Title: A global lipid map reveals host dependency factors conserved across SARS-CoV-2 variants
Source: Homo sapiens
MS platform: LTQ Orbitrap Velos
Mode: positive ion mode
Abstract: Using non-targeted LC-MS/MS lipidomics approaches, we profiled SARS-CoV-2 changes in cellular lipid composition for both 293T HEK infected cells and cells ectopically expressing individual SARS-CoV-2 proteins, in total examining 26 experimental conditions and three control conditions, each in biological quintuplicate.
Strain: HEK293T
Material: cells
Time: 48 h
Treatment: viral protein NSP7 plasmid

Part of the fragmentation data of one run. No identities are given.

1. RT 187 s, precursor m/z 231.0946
# mass	height
69.0159	4.3
116.9913	6.6
130.1155	12.8
132.0744	100.0
143.1166	4.6
144.0125	4.8
199.2531	17.2
212.9047	18.7

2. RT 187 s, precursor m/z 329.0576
# mass	height
98.9846	16.4
119.9936	4.4
127.0583	9.8
155.0891	4.6
181.1065	4.6
201.0951	5.3
268.2284	5.5
268.2654	4.2
277.2169	6.6
293.1949	38.1
311.2059	100.0

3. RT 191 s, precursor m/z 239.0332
# mass	height
119.9949	30.1
133.0866	44.0
191.1577	17.0
192.9102	17.6
210.9293	21.6
239.0320	100.0

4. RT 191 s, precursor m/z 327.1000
# mass	height
83.0666	7.6
133.0429	14.5
175.0112	13.1
227.1301	7.3
235.2424	9.0
239.2154	7.3
245.0702	65.4
251.0711	84.4
252.9193	19.2
281.2715	14.9
295.3055	9.0
299.2042	22.9
308.2514	15.5
309.2492	100.0

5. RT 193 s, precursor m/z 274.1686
# mass	height
116.1203	23.0
138.0320	15.5
159.0779	20.3
172.1245	77.9
173.1834	26.5
180.1958	5.7
186.2418	8.6
213.2353	11.6
242.9014	11.2
254.3002	18.1
256.2306	100.0
257.1738	11.4

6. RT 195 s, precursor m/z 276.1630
# mass	height
171.2175	55.6
172.1891	20.6
173.9842	4.7
212.1233	6.4
216.0662	13.8
218.1785	100.0
220.1657	22.4
232.2386	25.9
233.2678	7.3
234.2206	32.4
248.1595	6.5
258.3193	5.3

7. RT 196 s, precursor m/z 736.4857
# mass	height
177.0506	6.1
221.0792	14.2
278.8770	6.6
335.3581	7.5
529.4078	5.7
591.1693	7.1
635.4473	16.7
664.4418	18.8
665.2555	6.6
678.5903	6.8
693.5855	24.2
716.5938	6.4
718.1368	10.8
719.4694	100.0

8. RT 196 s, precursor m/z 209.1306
# mass	height
134.0523	100.0
149.1795	4.7
177.1090	31.7

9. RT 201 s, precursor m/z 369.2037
# mass	height
179.0407	10.7
212.1446	9.6
221.2530	14.2
263.2550	16.3
281.1435	67.6
282.1367	16.9
285.3424	17.1
287.1330	17.1
295.2957	11.6
296.1766	15.2
311.3200	100.0
319.3069	14.9
327.2567	51.8
351.3962	58.4

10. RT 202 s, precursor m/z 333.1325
# mass	height
100.9511	10.2
115.0968	10.0
191.1238	6.5
235.1925	8.0
244.2078	8.7
261.1724	14.5
273.2826	35.0
287.2681	35.0
288.2168	29.8
289.2498	6.3
291.2851	24.6
314.2924	9.3
315.2426	100.0
324.8139	22.8

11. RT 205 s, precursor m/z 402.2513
# mass	height
152.0739	48.4
178.2314	31.4
235.1881	27.6
289.3120	25.4
307.2514	25.7
313.3200	35.5
321.0004	75.6
328.3943	41.5
329.3472	24.8
344.3334	92.7
367.3449	28.5
384.2904	61.8
385.3295	100.0
393.3790	55.1

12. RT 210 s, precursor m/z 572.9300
# mass	height
316.9710	29.4
318.9957	100.0
429.3301	4.3
555.5034	11.6
564.1623	9.3

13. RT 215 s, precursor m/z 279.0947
# mass	height
89.0330	35.1
129.1594	8.5
133.0401	25.9
147.1512	4.1
149.0223	6.1
153.1259	5.3
173.1976	24.6
177.1257	30.0
195.1144	100.0
205.0926	20.3
217.2296	12.1
223.1565	7.1
235.2934	9.7
261.1811	35.0

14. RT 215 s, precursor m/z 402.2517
# mass	height
197.0939	17.4
280.2064	28.9
289.0929	15.8
298.3213	18.2
315.3028	44.6
317.2632	21.4
322.3622	14.4
341.2114	29.1
344.3056	33.9
345.8857	35.1
358.1344	41.1
384.3258	100.0
385.4304	84.2
393.7774	33.4

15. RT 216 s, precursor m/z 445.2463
# mass	height
111.1110	7.1
128.9998	8.5
155.0368	54.2
173.0645	42.3
211.0782	18.8
217.0917	100.0
255.1652	77.5
317.2873	39.5
327.1843	7.7
345.1960	60.0
401.2469	73.7
427.2104	39.0
428.3087	13.9
429.1109	34.1

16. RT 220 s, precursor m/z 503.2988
# mass	height
281.1405	4.7
317.0904	8.1
318.0909	5.8
319.1361	4.3
421.1424	8.2
438.4138	4.2
442.8323	6.2
444.4578	4.2
459.5447	7.8
484.5562	6.6
485.3904	21.3
486.4001	100.0
490.9988	5.0

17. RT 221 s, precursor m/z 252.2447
# mass	height
125.1011	100.0
165.1875	31.3
166.0825	12.7
196.0518	47.6
210.1552	54.4
211.1649	9.2
217.1606	35.9
224.1468	31.4

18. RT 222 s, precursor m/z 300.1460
# mass	height
96.0704	0.7
99.9975	0.7
120.0161	0.7
249.0747	0.8
267.2578	0.8
300.1460	100.0

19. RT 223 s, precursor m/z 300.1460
# mass	height
136.1620	22.3
194.2442	16.1
213.1956	17.9
237.2681	25.5
238.2702	49.1
240.2883	18.0
258.1694	22.0
265.1420	34.4
267.2943	16.8
269.7210	12.5
281.3053	73.3
282.1785	89.0
283.2063	100.0
290.8179	46.1

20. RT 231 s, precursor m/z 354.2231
# mass	height
118.1119	9.3
154.0967	6.7
175.1320	13.5
200.2207	23.4
265.2886	8.3
272.1356	10.7
295.3301	5.9
309.0422	10.5
311.2556	7.0
318.2159	17.3
319.2306	100.0
336.3307	62.2
337.2795	14.1
338.4115	7.2

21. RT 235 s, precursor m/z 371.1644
# mass	height
111.0843	27.3
129.0888	85.9
147.1543	32.1
241.1964	73.9
259.2315	100.0
268.3172	20.4
311.3880	46.4
313.3325	15.2
325.3989	14.7
327.3631	16.2
348.9242	15.1
353.3955	79.2
355.1038	78.8
362.2840	29.3

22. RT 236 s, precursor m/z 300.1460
# mass	height
177.0655	4.9
210.9727	7.4
212.1349	10.2
217.2018	6.7
239.2978	9.9
254.2339	100.0
268.2674	25.9
281.2742	13.3
282.2671	50.0
283.2616	40.0

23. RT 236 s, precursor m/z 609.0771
# mass	height
95.8662	6.6
102.0683	21.5
113.0100	6.9
124.0814	19.0
131.0716	14.2
133.0867	100.0
146.0947	10.9
155.1004	17.0
175.0983	10.4
177.1134	55.8
369.3914	7.2
399.2882	6.6
403.2057	6.8
505.2861	6.4

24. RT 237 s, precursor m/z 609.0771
# mass	height
229.7359	22.4
306.0909	26.4
314.9190	26.5
335.2817	24.4
347.9691	18.9
362.7083	26.9
421.3605	16.3
532.3746	33.1
555.7148	21.8
561.5427	100.0
574.2403	31.2
588.9550	16.9
591.4858	37.0
598.0123	27.0

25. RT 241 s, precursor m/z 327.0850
# mass	height
98.9845	6.7
116.0712	55.5
194.0103	100.0
282.2439	5.7

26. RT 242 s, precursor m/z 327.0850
# mass	height
116.0912	100.0
133.1339	4.0
175.0961	10.2
194.0665	82.0
211.2695	4.3
251.0323	25.3
291.2694	5.8
308.3766	4.2
310.1756	7.9

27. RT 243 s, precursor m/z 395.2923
# mass	height
220.1326	24.3
233.2305	20.5
239.2503	20.1
246.2416	22.9
265.2549	21.7
289.1755	19.4
293.2989	16.9
313.2179	20.4
337.2231	69.0
349.2274	17.5
351.3242	15.8
359.4111	35.5
360.3545	16.0
377.3812	100.0

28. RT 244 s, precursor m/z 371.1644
# mass	height
111.0955	16.2
129.0098	52.6
133.0573	13.5
147.0096	70.3
241.1545	17.2
259.1381	100.0
268.3128	35.2
271.0459	16.2
310.3276	59.9
326.2643	22.5
352.3963	50.1
353.4204	69.0
354.2654	15.4
355.1645	66.9

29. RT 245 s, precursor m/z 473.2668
# mass	height
243.2966	33.8
254.7675	25.8
311.0279	27.4
355.1860	36.3
357.1271	42.1
371.1936	72.5
387.3679	28.9
391.0867	100.0
413.2167	57.8
415.4479	81.5
429.0942	53.7
441.2830	25.9
455.2923	55.4
456.4350	90.6

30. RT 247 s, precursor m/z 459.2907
# mass	height
239.1238	33.9
241.0154	5.4
295.2178	61.8
400.0317	19.0
401.2798	100.0
441.3681	7.7
442.3853	37.5

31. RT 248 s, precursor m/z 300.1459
# mass	height
121.0204	6.6
138.0946	4.4
238.2787	100.0
239.3014	24.7
281.3386	20.8
283.2161	37.8

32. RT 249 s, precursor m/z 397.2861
# mass	height
117.0882	100.0
164.9604	4.9
271.2300	53.6
277.1784	6.2
291.1224	4.6
309.2179	5.1
310.2634	5.9
315.3484	4.1
337.1468	4.6
339.3196	9.6
340.2189	6.6
379.2898	28.4

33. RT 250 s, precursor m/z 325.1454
# mass	height
135.0349	4.7
139.1192	5.4
142.8713	100.0
179.1001	7.0
183.0995	4.7
210.1904	5.8
236.2089	12.4
240.8773	5.4
251.1858	7.5
253.2522	7.7
283.2700	19.9
297.2166	15.2
307.2599	52.6
308.2335	15.2

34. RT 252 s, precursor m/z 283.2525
# mass	height
99.1016	14.2
113.1328	13.8
116.1236	40.0
133.1209	6.4
164.1948	5.6
177.1667	6.2
194.1115	7.8
201.1744	10.8
211.1821	10.4
226.2862	11.8
240.3034	10.6
247.2642	15.7
255.1982	6.6
265.1638	100.0

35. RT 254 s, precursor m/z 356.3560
# mass	height
166.1496	17.8
177.0338	15.7
202.1754	18.8
236.8092	12.8
246.1217	14.1
271.0945	12.1
295.2836	49.0
296.2423	23.8
297.2929	14.1
310.7902	19.9
314.1978	23.2
338.3723	100.0
338.9984	14.8
347.3368	14.6

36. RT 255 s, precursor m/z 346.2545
# mass	height
118.0331	8.0
119.1414	16.6
135.0724	8.0
190.9172	5.0
198.2407	5.3
200.1467	45.9
269.9336	12.9
284.3358	86.3
285.3150	100.0
286.1041	5.5
287.1639	9.5
327.3783	50.9
328.3367	47.4
329.3603	6.4

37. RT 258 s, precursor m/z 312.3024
# mass	height
99.9051	26.4
99.9913	24.2
126.0185	30.2
142.9401	58.4
142.9707	38.7
149.0607	100.0
150.0643	68.0

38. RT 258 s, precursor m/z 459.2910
# mass	height
240.9150	4.5
295.2891	57.3
399.2430	8.9
400.3313	10.8
401.2393	66.8
441.2682	8.7
442.3153	100.0

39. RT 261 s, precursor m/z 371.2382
# mass	height
111.0003	9.8
128.9836	70.5
147.1501	29.4
227.1177	8.7
241.2349	22.2
259.2454	100.0
283.0739	10.2
310.3265	30.4
311.3003	26.2
313.2383	6.6
326.2698	7.7
353.3566	39.3
354.3223	13.1
355.1372	33.6

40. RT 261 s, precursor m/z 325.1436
# mass	height
142.9266	100.0
151.0451	8.9
167.1298	15.5
173.2174	15.0
197.1513	10.2
207.2317	9.7
238.2130	15.6
251.2472	14.2
267.0255	7.6
268.0282	13.0
279.1138	16.8
293.2441	18.3
307.3675	87.8
308.2929	13.4

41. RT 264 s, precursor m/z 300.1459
# mass	height
217.9055	4.2
238.2253	100.0
239.2410	22.3
253.2720	8.1
254.2133	21.8
281.2616	6.4
282.2719	9.7
283.2352	18.7

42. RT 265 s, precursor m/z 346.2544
# mass	height
117.0431	5.0
200.2022	85.4
219.2390	8.4
234.0044	6.8
242.2570	6.2
242.9658	8.6
264.2201	59.5
284.2574	100.0
285.3403	58.1
305.2192	45.0
315.3487	8.2
327.3747	29.9
328.3402	33.4
329.2318	11.0

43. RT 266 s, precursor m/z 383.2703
# mass	height
117.0482	100.0
325.1864	14.5
365.2471	11.7

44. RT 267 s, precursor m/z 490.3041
# mass	height
191.1759	22.7
355.3494	22.7
371.1607	26.6
389.4239	33.2
402.0912	22.4
403.3511	21.6
417.4077	26.4
430.0648	27.3
432.2333	49.4
448.3461	23.4
471.8633	22.8
472.5016	50.8
473.2580	100.0
481.4486	56.9

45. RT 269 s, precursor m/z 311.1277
# mass	height
142.9392	14.9
149.0604	100.0
311.1275	30.2

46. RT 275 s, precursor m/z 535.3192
# mass	height
335.8958	40.8
350.0738	25.8
453.1649	32.5
461.5170	25.8
467.7191	100.0
473.4424	35.7
475.3013	30.6
476.2792	43.9
477.1816	72.5
492.0024	37.1
516.8594	43.4
517.5258	96.8
518.3668	24.3
526.5236	24.6

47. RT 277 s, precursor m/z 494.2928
# mass	height
135.0100	49.0
383.2850	10.4
419.2666	100.0
476.2893	6.9

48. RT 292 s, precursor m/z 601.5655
# mass	height
240.3036	5.5
301.2753	100.0
341.9197	6.9
427.8554	5.4
461.3057	5.2
529.0413	12.9
561.1133	11.2
580.2472	6.3
583.9192	6.2
584.6110	16.7

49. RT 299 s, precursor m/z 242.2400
# mass	height
95.0950	4.4
109.1428	6.3
184.2344	100.0
185.1358	6.9

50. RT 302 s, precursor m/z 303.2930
# mass	height
240.2341	12.8
241.2369	30.4
242.2400	100.0
303.2926	45.1

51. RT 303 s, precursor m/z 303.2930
# mass	height
240.2517	18.2
241.2588	100.0
242.2457	23.2

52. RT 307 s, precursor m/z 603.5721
# mass	height
241.2716	13.5
251.8005	12.4
301.3058	40.0
302.2935	44.9
303.3420	17.6
347.1957	16.0
397.1627	13.9
510.0851	100.0
510.8847	21.8
537.1088	14.4
546.6869	17.8
553.4695	60.7
557.5905	64.9
586.4636	15.4

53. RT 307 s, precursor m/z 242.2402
# mass	height
96.1155	27.3
109.1501	57.4
196.0792	35.5
224.2126	100.0

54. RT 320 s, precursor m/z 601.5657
# mass	height
251.7580	13.8
265.0578	13.5
301.3105	80.4
366.8070	10.7
393.3114	18.5
416.3700	18.2
439.3970	11.0
519.3297	14.8
528.7203	16.0
534.9586	13.2
543.3929	19.2
570.3675	14.6
583.4254	51.8
584.5312	100.0

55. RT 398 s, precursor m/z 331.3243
# mass	height
268.2647	13.7
269.2682	37.6
270.2715	100.0

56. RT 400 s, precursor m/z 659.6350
# mass	height
269.3307	9.5
329.1569	51.1
330.2502	100.0
331.3318	66.7
385.3370	13.9
391.2111	12.7
460.4754	9.1
500.3392	12.9
517.2592	10.2
550.4302	9.6
561.3308	12.5
597.8342	20.5
599.2314	17.5
642.7406	15.8

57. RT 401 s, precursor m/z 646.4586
# mass	height
538.4252	14.3
546.9629	100.0
570.3094	4.7
576.0045	21.7

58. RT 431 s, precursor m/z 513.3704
# mass	height
90.0634	7.8
133.0866	100.0
134.0898	13.2
177.1130	22.4
178.1162	4.1
271.3129	4.3
283.1764	5.0
327.2028	18.8
328.2063	5.7

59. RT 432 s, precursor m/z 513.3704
# mass	height
327.1834	100.0
328.1912	25.8
374.1132	4.1
375.2858	51.8
455.1211	43.0
494.7635	9.0
495.4285	43.0
496.3863	18.9

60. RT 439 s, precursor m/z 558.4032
# mass	height
295.1961	76.9
419.3792	24.0
420.4256	100.0
457.2479	20.7
458.8528	7.6
540.5476	14.1
541.4838	47.7
